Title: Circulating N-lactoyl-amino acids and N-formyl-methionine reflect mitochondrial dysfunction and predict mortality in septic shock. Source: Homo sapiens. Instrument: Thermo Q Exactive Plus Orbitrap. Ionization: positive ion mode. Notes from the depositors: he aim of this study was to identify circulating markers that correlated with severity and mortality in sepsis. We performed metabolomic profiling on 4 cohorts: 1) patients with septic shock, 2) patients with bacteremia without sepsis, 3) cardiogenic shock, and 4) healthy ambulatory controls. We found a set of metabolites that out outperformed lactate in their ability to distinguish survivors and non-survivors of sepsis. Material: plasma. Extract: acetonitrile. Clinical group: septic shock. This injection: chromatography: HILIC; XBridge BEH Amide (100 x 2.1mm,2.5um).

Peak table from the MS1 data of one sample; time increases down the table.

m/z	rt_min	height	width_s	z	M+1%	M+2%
721.054	3.68	2.2e5	23	-	-	-
553.058	3.68	2.2e5	17	-	-	-
254.102	3.68	1.8e5	6	-	-	-
607.057	3.68	1.6e5	11	-	-	-
79.228	3.68	1.6e5	12	-	-	-
79.006	3.68	1.3e5	6	-	-	-
158.154	3.68	1.3e5	6	-	-	-
117.057	3.68	1.3e5	5	-	-	-
280.154	3.68	1.3e5	7	-	-	-
207.149	3.68	1.2e5	6	-	-	-
609.056	3.68	1.0e5	9	-	-	-
147.076	3.68	1.0e5	22	-	-	-
452.044	3.68	1.0e5	17	-	-	-
226.107	3.68	9.8e4	16	-	-	-
262.130	3.68	7.8e4	10	-	-	-
613.393	3.68	6.3e4	5	-	-	-
196.067	3.68	5.1e4	22	-	-	-
821.069	3.68	5.0e4	12	-	-	-
342.044	3.70	9.0e5	22	-	-	-
177.043	3.70	8.1e5	22	-	-	-
391.053	3.70	7.8e5	22	-	-	-
464.191	3.70	7.3e5	7	1	24	-
287.044	3.70	3.7e5	23	-	-	-
450.047	3.70	3.6e5	16	-	-	-
649.250	3.70	2.0e5	13	1	36	-
113.107	3.70	1.6e5	5	-	-	-
550.062	3.70	1.5e5	15	-	-	-
240.102	3.70	1.5e5	8	-	-	-
95.013	3.70	1.4e5	6	-	-	-
232.043	3.70	1.4e5	25	-	-	-
147.065	3.70	1.3e5	18	-	-	-
150.055	3.70	1.2e5	8	-	-	-
103.050	3.70	1.2e5	6	-	-	-
875.071	3.70	1.1e5	10	-	-	-
873.074	3.70	9.9e4	14	-	-	-
656.069	3.70	8.4e4	9	-	-	-
148.043	3.70	7.7e4	7	-	-	-
111.044	3.70	7.6e4	33	-	-	-
79.672	3.70	6.7e4	16	-	-	-
723.051	3.70	5.7e4	12	-	-	-
